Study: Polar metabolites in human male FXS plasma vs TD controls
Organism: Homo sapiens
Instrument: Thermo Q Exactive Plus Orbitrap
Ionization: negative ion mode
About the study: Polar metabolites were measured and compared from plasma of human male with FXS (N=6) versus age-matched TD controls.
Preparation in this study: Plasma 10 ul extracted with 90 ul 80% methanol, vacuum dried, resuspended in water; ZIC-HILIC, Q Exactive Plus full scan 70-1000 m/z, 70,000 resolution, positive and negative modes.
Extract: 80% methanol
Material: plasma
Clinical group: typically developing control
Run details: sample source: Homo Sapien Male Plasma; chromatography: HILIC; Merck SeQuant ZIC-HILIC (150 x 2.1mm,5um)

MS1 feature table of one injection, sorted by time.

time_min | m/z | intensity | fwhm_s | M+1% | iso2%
9.81 | 371.869 | 1.3e5 | 80 | - | -
9.81 | 372.866 | 8.7e4 | 80 | 17 | -
9.81 | 79.956 | 7.6e4 | 33 | - | -
9.84 | 94.976 | 1.7e5 | 7 | - | -
9.86 | 133.051 | 3.8e5 | 9 | - | -
9.86 | 294.888 | 2.7e5 | 82 | - | -
9.86 | 161.008 | 1.2e5 | 14 | - | -
9.86 | 224.971 | 8.6e4 | 13 | - | -
9.86 | 170.046 | 8.2e4 | 9 | - | -
9.89 | 152.001 | 6.6e5 | 65 | - | -
9.89 | 152.985 | 5.7e5 | 12 | - | -
9.89 | 207.014 | 2.4e5 | 13 | - | -
9.89 | 166.017 | 1.5e5 | 94 | - | -
9.91 | 172.950 | 1.4e5 | 13 | - | -
9.91 | 313.931 | 7.6e4 | 82 | - | -
9.93 | 174.961 | 2.8e5 | 85 | - | -
9.93 | 146.054 | 1.3e5 | 7 | - | -
9.93 | 140.045 | 1.1e5 | 16 | - | -
9.93 | 165.066 | 7.0e4 | 9 | - | -
9.96 | 155.946 | 7.8e5 | 86 | - | -
9.96 | 78.958 | 2.9e5 | 22 | - | -
9.96 | 106.980 | 2.7e5 | 121 | - | -
9.96 | 94.976 | 1.9e5 | 9 | - | -
9.96 | 172.950 | 1.5e5 | 17 | - | -
9.96 | 172.969 | 7.8e4 | 9 | - | -
9.98 | 76.003 | 1.5e5 | 9 | - | -
9.98 | 137.023 | 8.9e4 | 72 | - | -
10.01 | 233.924 | 6.6e5 | 81 | 12 | -
10.01 | 189.051 | 2.8e5 | 13 | - | -
10.01 | 94.992 | 1.8e5 | 10 | - | -
10.01 | 312.899 | 1.6e5 | 84 | - | -
10.01 | 120.995 | 8.6e4 | 14 | - | -
10.01 | 335.158 | 7.6e4 | 10 | - | -
10.01 | 234.921 | 4.3e5 | 68 | - | -
10.03 | 139.006 | 1.8e5 | 32 | - | -
10.03 | 94.950 | 7.8e4 | 40 | - | -
10.03 | 237.124 | 5.9e5 | 113 | - | -
10.05 | 192.087 | 7.6e5 | 84 | - | -
10.05 | 94.003 | 3.4e5 | 6 | - | -
10.05 | 293.136 | 9.5e4 | 13 | - | -
10.05 | 215.093 | 9.5e4 | 14 | - | -
10.05 | 187.108 | 9.3e4 | 13 | - | -
10.05 | 180.077 | 7.9e4 | 17 | - | -
10.05 | 154.086 | 7.5e4 | 6 | - | -
10.05 | 122.071 | 6.8e4 | 13 | - | -
10.06 | 370.869 | 4.2e5 | 82 | - | -
10.08 | 286.912 | 5.3e5 | 82 | - | -
10.08 | 307.151 | 2.3e5 | 11 | 16 | -
10.10 | 293.891 | 3.8e5 | 82 | - | -
10.13 | 213.984 | 2.6e5 | 13 | - | -
10.13 | 155.035 | 1.7e5 | 16 | - | -
10.13 | 203.093 | 1.5e5 | 19 | - | -
10.13 | 176.082 | 1.3e5 | 9 | - | -
10.13 | 118.004 | 1.3e5 | 27 | - | -
10.13 | 134.972 | 1.2e5 | 66 | - | -
10.13 | 162.030 | 1.1e5 | 16 | - | -
10.13 | 242.104 | 1.1e5 | 13 | - | -
10.13 | 127.039 | 9.7e4 | 63 | - | -
10.13 | 251.105 | 8.7e4 | 47 | - | -
10.13 | 227.068 | 8.3e4 | 3 | - | -
10.13 | 156.954 | 7.5e4 | 32 | - | -
10.13 | 154.959 | 7.1e4 | 32 | - | -
10.15 | 133.051 | 7.8e5 | 7 | - | -
10.15 | 119.024 | 3.8e5 | 19 | - | -
10.15 | 183.067 | 2.0e5 | 17 | - | -
10.15 | 119.060 | 1.9e5 | 16 | - | -
10.15 | 158.035 | 1.7e5 | 10 | - | -
10.15 | 89.013 | 1.7e5 | 9 | - | -
10.15 | 142.040 | 1.6e5 | 19 | - | -
10.15 | 188.093 | 9.5e4 | 17 | - | -
10.15 | 218.068 | 8.3e4 | 22 | - | -
10.17 | 182.046 | 1.5e5 | 9 | - | -
10.17 | 185.046 | 1.2e5 | 17 | - | -
10.17 | 117.045 | 9.6e4 | 10 | - | -
10.17 | 227.105 | 9.1e4 | 15 | - | -
10.20 | 180.033 | 8.6e4 | 10 | - | -
10.20 | 89.036 | 8.5e4 | 86 | - | -
10.20 | 136.935 | 7.9e4 | 7 | - | -
10.22 | 425.081 | 3.4e5 | 10 | 17 | 13
10.22 | 352.858 | 7.8e4 | 69 | - | -
10.25 | 74.992 | 2.0e5 | 23 | - | -
10.25 | 172.950 | 1.1e5 | 9 | - | -
10.25 | 303.084 | 9.4e4 | 9 | - | -
10.29 | 133.051 | 7.5e5 | 9 | - | -
10.29 | 94.003 | 2.0e5 | 6 | - | -
10.29 | 172.949 | 1.3e5 | 13 | - | -
10.29 | 162.030 | 1.1e5 | 27 | - | -
10.29 | 172.051 | 1.1e5 | 7 | - | -
10.29 | 147.055 | 1.1e5 | 22 | - | -
10.29 | 212.057 | 1.0e5 | 27 | - | -
10.29 | 140.045 | 1.0e5 | 7 | - | -
10.29 | 153.030 | 8.9e4 | 10 | - | -
10.29 | 126.019 | 8.7e4 | 29 | - | -
10.29 | 175.954 | 8.4e4 | 49 | - | -
10.29 | 115.014 | 8.2e4 | 6 | - | -
10.29 | 219.088 | 7.7e4 | 7 | - | -
10.29 | 137.046 | 7.6e4 | 7 | - | -
10.29 | 275.089 | 7.6e4 | 9 | - | -
10.32 | 209.030 | 1.6e5 | 20 | - | -
10.32 | 172.964 | 1.1e5 | 12 | - | -
10.32 | 182.046 | 1.1e5 | 9 | - | -
10.32 | 220.976 | 9.8e4 | 13 | - | -
10.32 | 172.969 | 8.7e4 | 10 | - | -
10.32 | 189.041 | 8.5e4 | 20 | - | -
10.32 | 141.066 | 7.8e4 | 26 | - | -
10.34 | 368.059 | 2.7e5 | 12 | - | -
10.34 | 200.968 | 8.8e4 | 9 | - | -
10.37 | 96.968 | 5.9e5 | 45 | - | -
10.37 | 136.006 | 2.1e5 | 13 | - | -
10.37 | 149.008 | 1.2e5 | 13 | - | -
10.37 | 118.050 | 9.2e4 | 19 | - | -
10.37 | 78.973 | 8.8e4 | 37 | - | -
10.39 | 76.003 | 2.2e5 | 7 | - | -
10.39 | 252.100 | 8.2e4 | 32 | - | -
10.39 | 246.992 | 7.9e4 | 16 | - | -
10.39 | 139.039 | 7.7e4 | 9 | - | -
10.39 | 212.937 | 7.5e4 | 10 | - | -
10.39 | 93.045 | 7.2e4 | 6 | - | -
10.39 | 122.043 | 7.0e4 | 10 | - | -
10.41 | 80.964 | 5.5e5 | 81 | - | -
10.41 | 122.975 | 2.8e5 | 75 | - | -
10.41 | 144.066 | 8.9e4 | 65 | - | -
10.41 | 100.003 | 7.7e4 | 27 | - | -
10.44 | 78.958 | 4.4e5 | 56 | - | -
10.44 | 94.992 | 2.0e5 | 7 | - | -
10.44 | 172.969 | 8.7e4 | 12 | - | -
10.46 | 172.964 | 1.3e5 | 14 | - | -
10.46 | 89.036 | 8.5e4 | 29 | - | -
10.49 | 168.980 | 1.4e5 | 10 | - | -
10.49 | 172.949 | 1.3e5 | 22 | - | -
10.49 | 274.141 | 1.1e5 | 12 | - | -
10.49 | 238.128 | 1.1e5 | 91 | - | -
10.49 | 134.960 | 8.0e4 | 23 | - | -
10.49 | 79.956 | 7.5e4 | 14 | - | -
10.51 | 140.045 | 1.4e5 | 13 | - | -
10.51 | 164.065 | 8.1e4 | 6 | - | -
10.51 | 262.068 | 7.6e4 | 9 | - | -
10.51 | 94.950 | 7.0e4 | 27 | - | -
10.53 | 140.034 | 9.8e4 | 55 | - | -
10.53 | 166.050 | 8.0e4 | 36 | - | -
10.56 | 75.007 | 5.8e5 | 12 | - | -
10.56 | 237.091 | 3.4e5 | 86 | - | -
10.56 | 129.031 | 2.5e5 | 136 | - | -
10.56 | 94.992 | 2.2e5 | 7 | - | -
10.56 | 273.073 | 1.0e5 | 10 | 10 | -
10.56 | 120.995 | 9.2e4 | 14 | - | -
10.56 | 138.019 | 8.3e4 | 75 | - | -
10.56 | 167.020 | 8.1e4 | 19 | - | -
10.56 | 95.013 | 8.0e4 | 33 | - | -
10.56 | 136.039 | 7.6e4 | 43 | - | -
10.56 | 136.935 | 7.3e4 | 14 | - | -
10.58 | 133.051 | 8.2e5 | 10 | - | -
10.58 | 228.089 | 2.2e5 | 12 | - | -
10.58 | 226.073 | 1.4e5 | 10 | - | -
10.58 | 255.100 | 1.3e5 | 30 | - | -
10.58 | 253.084 | 9.4e4 | 52 | - | -
10.58 | 269.116 | 8.6e4 | 35 | - | -
10.58 | 218.104 | 8.4e4 | 13 | - | -
10.58 | 122.071 | 8.2e4 | 10 | - | -
10.58 | 201.135 | 7.8e4 | 14 | - | -
10.58 | 187.073 | 7.6e4 | 12 | - | -
10.58 | 155.045 | 7.3e4 | 12 | - | -
10.59 | 256.991 | 4.7e5 | 25 | - | -
10.61 | 236.023 | 1.3e5 | 10 | - | -
10.61 | 156.951 | 1.1e5 | 66 | - | -
10.63 | 96.959 | 4.0e5 | 12 | - | -
10.63 | 74.992 | 1.6e5 | 26 | - | -
10.63 | 241.084 | 1.3e5 | 65 | - | -
10.63 | 243.100 | 1.2e5 | 18 | - | -
10.63 | 223.073 | 1.1e5 | 7 | - | -
10.63 | 240.089 | 1.1e5 | 19 | - | -
10.63 | 218.068 | 9.5e4 | 27 | - | -
10.63 | 94.985 | 7.1e4 | 7 | - | -
10.64 | 225.089 | 2.1e5 | 19 | - | -
10.64 | 244.084 | 8.9e4 | 56 | - | -
10.64 | 222.078 | 7.8e4 | 7 | - | -
10.65 | 130.040 | 8.9e5 | 16 | - | -
10.65 | 171.067 | 8.7e5 | 29 | - | -
10.65 | 92.024 | 8.6e5 | 29 | - | -
10.65 | 136.051 | 8.3e5 | 29 | - | -
10.65 | 133.051 | 8.2e5 | 7 | - | -
10.65 | 90.008 | 8.2e5 | 29 | - | -
10.65 | 159.067 | 7.3e5 | 29 | - | -
10.65 | 105.045 | 6.8e5 | 29 | - | -
10.65 | 186.078 | 6.1e5 | 29 | - | -
10.65 | 147.067 | 5.9e5 | 29 | - | -
10.65 | 93.008 | 5.8e5 | 40 | - | -
10.65 | 96.968 | 5.8e5 | 14 | - | -
10.65 | 150.066 | 5.6e5 | 40 | - | -
10.65 | 175.062 | 5.5e5 | 29 | - | -
10.65 | 162.066 | 4.9e5 | 30 | - | -
10.65 | 110.035 | 4.9e5 | 32 | - | -
10.65 | 172.062 | 4.6e5 | 22 | - | -
10.65 | 189.078 | 4.5e5 | 16 | - | -
10.65 | 149.046 | 4.3e5 | 16 | - | -
10.65 | 187.062 | 4.2e5 | 29 | - | -
10.65 | 173.046 | 4.2e5 | 29 | - | -
10.65 | 144.056 | 3.9e5 | 16 | - | -
10.65 | 146.035 | 3.8e5 | 12 | - | -
10.65 | 160.051 | 3.8e5 | 17 | - | -
10.65 | 177.077 | 3.7e5 | 22 | - | -
10.65 | 202.073 | 3.7e5 | 29 | - | -
10.65 | 198.078 | 3.4e5 | 29 | - | -
10.65 | 119.024 | 3.4e5 | 16 | - | -
10.65 | 125.035 | 3.3e5 | 42 | - | -
10.65 | 146.071 | 3.3e5 | 29 | - | -
10.65 | 116.024 | 3.2e5 | 12 | - | -
10.65 | 133.040 | 3.2e5 | 14 | - | -
10.65 | 184.062 | 3.0e5 | 29 | - | -
10.65 | 214.073 | 2.9e5 | 16 | - | -
10.65 | 173.082 | 2.8e5 | 16 | - | -
10.65 | 210.078 | 2.7e5 | 17 | - | -
10.65 | 201.078 | 2.5e5 | 42 | - | -
10.65 | 135.030 | 2.5e5 | 25 | - | -
10.65 | 158.046 | 2.5e5 | 27 | - | -
10.65 | 150.030 | 2.5e5 | 27 | - | -
10.65 | 293.176 | 2.5e5 | 111 | - | -
10.65 | 138.066 | 2.4e5 | 38 | - | -
10.65 | 213.089 | 2.4e5 | 16 | - | -
10.65 | 120.019 | 2.4e5 | 12 | - | -
10.65 | 123.019 | 2.3e5 | 16 | - | -
10.65 | 188.057 | 2.2e5 | 12 | - | -
10.65 | 166.061 | 2.1e5 | 12 | - | -
10.65 | 156.056 | 2.1e5 | 16 | - | -
10.65 | 200.094 | 2.1e5 | 12 | - | -
10.65 | 183.067 | 2.0e5 | 32 | - | -
10.65 | 191.057 | 2.0e5 | 39 | - | -
10.65 | 158.071 | 2.0e5 | 9 | - | -
10.65 | 185.083 | 2.0e5 | 17 | - | -
10.65 | 200.057 | 2.0e5 | 12 | - | -
10.65 | 114.018 | 1.9e5 | 71 | - | -
10.65 | 138.030 | 1.8e5 | 26 | - | -
10.65 | 96.055 | 1.8e5 | 32 | - | -
10.65 | 89.013 | 1.8e5 | 30 | - | -
10.65 | 212.094 | 1.7e5 | 27 | - | -
10.65 | 204.088 | 1.6e5 | 30 | - | -
10.65 | 199.062 | 1.6e5 | 12 | - | -
10.65 | 169.051 | 1.6e5 | 16 | - | -
10.65 | 111.055 | 1.6e5 | 32 | - | -
10.65 | 176.046 | 1.6e5 | 33 | - | -
10.65 | 158.035 | 1.5e5 | 19 | - | -
10.65 | 162.078 | 1.5e5 | 29 | - | -
10.65 | 203.057 | 1.5e5 | 40 | - | -
10.65 | 135.019 | 1.5e5 | 37 | - | -
10.65 | 205.073 | 1.5e5 | 30 | - | -
10.65 | 199.073 | 1.4e5 | 14 | - | -
10.65 | 137.046 | 1.4e5 | 9 | - | -
10.65 | 176.057 | 1.4e5 | 16 | - | -
10.65 | 151.062 | 1.4e5 | 9 | - | -
10.65 | 170.046 | 1.3e5 | 16 | - | -
10.65 | 176.082 | 1.3e5 | 9 | - | -
10.65 | 149.035 | 1.2e5 | 29 | - | -
10.65 | 230.105 | 1.2e5 | 29 | - | -
10.65 | 104.024 | 1.2e5 | 7 | - | -
10.65 | 191.093 | 1.2e5 | 19 | - | -
10.65 | 239.105 | 1.2e5 | 13 | - | -
10.65 | 230.068 | 1.2e5 | 7 | - | -
10.65 | 190.062 | 1.2e5 | 10 | - | -
10.65 | 177.041 | 1.2e5 | 40 | - | -
10.65 | 232.084 | 1.1e5 | 18 | - | -
10.65 | 108.032 | 1.1e5 | 13 | - | -
10.65 | 188.093 | 1.1e5 | 9 | - | -
10.65 | 217.072 | 1.1e5 | 27 | - | -
10.65 | 185.046 | 1.0e5 | 12 | - | -
10.65 | 123.030 | 1.0e5 | 6 | - | -
10.65 | 100.984 | 1.0e5 | 107 | - | -
10.65 | 215.093 | 9.6e4 | 16 | - | -
10.65 | 267.100 | 9.5e4 | 21 | - | -
10.65 | 224.094 | 9.3e4 | 47 | - | -
10.65 | 137.071 | 9.2e4 | 10 | - | -
10.65 | 98.035 | 9.2e4 | 7 | - | -
10.65 | 220.084 | 8.6e4 | 9 | - | -
10.65 | 84.019 | 8.4e4 | 7 | - | -
10.65 | 153.030 | 8.4e4 | 9 | - | -
10.65 | 201.089 | 8.2e4 | 9 | - | -
10.65 | 215.056 | 8.2e4 | 10 | - | -
10.68 | 99.019 | 3.0e5 | 61 | - | -
10.68 | 165.066 | 8.0e4 | 29 | - | -
10.70 | 170.081 | 8.3e4 | 6 | - | -
10.73 | 288.950 | 3.6e5 | 10 | - | -
10.73 | 139.006 | 2.1e5 | 45 | - | -
10.73 | 418.908 | 1.5e5 | 6 | 23 | 11
10.73 | 262.953 | 1.3e5 | 7 | - | -
10.73 | 259.013 | 1.1e5 | 12 | - | -
10.73 | 287.954 | 9.9e4 | 10 | - | -
10.73 | 340.931 | 2.8e5 | 6 | 14 | 13
10.73 | 562.858 | 1.4e5 | 6 | 31 | 22
10.73 | 411.090 | 9.5e4 | 86 | 17 | -
10.73 | 366.927 | 8.1e4 | 12 | 30 | 14
10.73 | 466.870 | 7.5e4 | 45 | 31 | -
10.75 | 484.881 | 4.6e5 | 6 | 26 | 17
10.75 | 137.940 | 4.4e5 | 9 | - | -
10.75 | 234.914 | 3.2e5 | 6 | - | -
10.75 | 252.924 | 2.8e5 | 5 | - | -
10.75 | 165.040 | 1.9e5 | 29 | - | -
10.75 | 328.925 | 8.8e4 | 108 | - | -
10.75 | 499.150 | 7.6e4 | 84 | 32 | -
10.75 | 103.998 | 7.2e4 | 14 | - | -
10.76 | 351.057 | 5.5e5 | 6 | 13 | 4
10.76 | 312.892 | 1.5e5 | 4 | - | -
10.76 | 326.188 | 1.3e5 | 31 | 30 | -
10.76 | 248.080 | 9.1e4 | 16 | 16 | -
10.76 | 485.135 | 8.7e4 | 69 | 23 | -
10.78 | 348.903 | 8.5e5 | 6 | 14 | 17
10.78 | 174.946 | 4.1e5 | 52 | - | -
10.78 | 426.880 | 2.1e5 | 4 | 32 | 15
10.78 | 155.035 | 1.2e5 | 9 | - | -
10.78 | 272.922 | 1.2e5 | 9 | - | -
10.78 | 142.980 | 1.1e5 | 6 | - | -
10.78 | 172.051 | 1.1e5 | 10 | - | -
10.78 | 274.897 | 1.1e5 | 7 | - | -
10.78 | 185.111 | 1.1e5 | 72 | - | -
10.78 | 271.925 | 1.0e5 | 6 | - | -
10.78 | 254.991 | 8.6e4 | 6 | - | -
10.78 | 257.116 | 8.2e4 | 10 | - | -
10.78 | 164.071 | 7.3e4 | 185 | - | -
10.78 | 270.926 | 9.0e5 | 7 | - | -
10.78 | 254.911 | 4.3e5 | 13 | - | -
10.78 | 330.893 | 4.3e5 | 7 | 15 | 13
10.78 | 408.870 | 9.9e4 | 6 | 21 | -
10.80 | 118.941 | 3.7e5 | 17 | - | -
10.80 | 135.055 | 2.2e5 | 89 | - | -
10.80 | 196.062 | 2.1e5 | 23 | - | -
10.80 | 205.035 | 1.5e5 | 52 | - | -
10.80 | 215.093 | 1.3e5 | 7 | - | -
10.80 | 229.084 | 1.2e5 | 42 | - | -
10.80 | 142.040 | 1.2e5 | 9 | - | -
10.80 | 212.057 | 9.7e4 | 10 | - | -
10.80 | 207.088 | 8.6e4 | 6 | - | -
10.80 | 153.066 | 8.3e4 | 17 | - | -
10.80 | 158.054 | 7.8e4 | 9 | - | -
10.80 | 253.914 | 4.1e5 | 13 | 21 | 11
10.82 | 133.051 | 6.8e5 | 12 | - | -
10.82 | 81.044 | 5.6e5 | 91 | - | -
10.82 | 216.089 | 3.2e5 | 27 | - | -
10.82 | 164.046 | 2.9e5 | 39 | - | -
10.82 | 190.073 | 2.8e5 | 27 | - | -
10.82 | 158.046 | 2.1e5 | 10 | - | -
10.82 | 108.055 | 1.9e5 | 27 | - | -
10.82 | 158.071 | 1.7e5 | 12 | - | -
10.82 | 178.061 | 1.7e5 | 30 | - | -
10.82 | 132.019 | 1.6e5 | 25 | - | -
10.82 | 211.073 | 1.5e5 | 39 | - | -
10.82 | 169.051 | 1.5e5 | 10 | - | -
10.82 | 158.035 | 1.5e5 | 9 | - | -
10.82 | 148.062 | 1.5e5 | 40 | - | -
10.82 | 162.078 | 1.4e5 | 12 | - | -
10.82 | 212.094 | 1.4e5 | 35 | - | -
10.82 | 191.093 | 1.2e5 | 32 | - | -
10.82 | 149.035 | 1.2e5 | 9 | - | -
10.82 | 176.082 | 1.1e5 | 9 | - | -
10.82 | 213.078 | 1.0e5 | 10 | - | -
10.82 | 162.030 | 1.0e5 | 33 | - | -
10.82 | 188.093 | 9.7e4 | 13 | - | -
10.82 | 197.083 | 8.2e4 | 6 | - | -
10.82 | 189.041 | 7.4e4 | 16 | - | -
10.82 | 356.889 | 7.1e4 | 12 | 13 | -
10.85 | 82.028 | 8.5e5 | 56 | - | -
10.85 | 176.933 | 8.2e5 | 10 | - | -
10.85 | 175.936 | 7.5e5 | 10 | - | -
10.85 | 108.019 | 7.5e5 | 12 | - | -
10.85 | 97.958 | 6.8e5 | 13 | - | -
10.85 | 124.050 | 5.8e5 | 26 | - | -
10.85 | 82.040 | 5.6e5 | 33 | - | -
10.85 | 79.956 | 4.2e5 | 6 | - | -
10.85 | 152.046 | 2.7e5 | 33 | - | -
10.85 | 156.926 | 2.5e5 | 10 | - | -
10.85 | 160.062 | 2.5e5 | 9 | - | -
10.85 | 134.071 | 2.4e5 | 9 | - | -
10.85 | 139.050 | 2.1e5 | 29 | - | -
10.85 | 389.051 | 2.0e5 | 10 | 10 | -
10.85 | 119.060 | 1.9e5 | 9 | - | -
10.85 | 164.082 | 1.7e5 | 13 | - | -
10.85 | 140.046 | 1.7e5 | 9 | - | -
10.85 | 165.077 | 1.5e5 | 12 | - | -
10.85 | 98.035 | 1.5e5 | 10 | - | -
10.85 | 146.054 | 1.5e5 | 9 | - | -
10.85 | 254.894 | 1.4e5 | 7 | - | -
10.85 | 330.842 | 1.3e5 | 10 | - | -
10.85 | 123.030 | 1.2e5 | 7 | - | -
10.85 | 218.944 | 1.1e5 | 7 | - | -
10.85 | 172.070 | 9.1e4 | 9 | - | -
10.85 | 84.942 | 8.2e4 | 36 | - | -
10.85 | 79.029 | 8.2e4 | 6 | - | -
10.85 | 153.030 | 8.2e4 | 10 | - | -
10.85 | 187.098 | 7.2e4 | 12 | - | -
10.85 | 167.045 | 7.1e4 | 6 | - | -
10.85 | 254.982 | 2.0e5 | 9 | 5 | 3
10.85 | 314.863 | 1.7e5 | 9 | - | -
10.87 | 138.970 | 5.4e5 | 12 | - | -
10.87 | 291.084 | 3.5e5 | 9 | - | -
10.87 | 176.916 | 2.4e5 | 9 | - | -
10.87 | 236.884 | 2.2e5 | 7 | - | -
10.87 | 176.941 | 1.8e5 | 10 | - | -
10.87 | 195.926 | 1.7e5 | 9 | - | -
10.87 | 196.931 | 1.4e5 | 9 | - | -
10.87 | 218.905 | 1.3e5 | 10 | - | -
10.87 | 434.814 | 8.6e4 | 7 | 14 | -
10.89 | 96.989 | 2.4e5 | 12 | - | -
10.89 | 336.859 | 2.1e5 | 11 | - | -
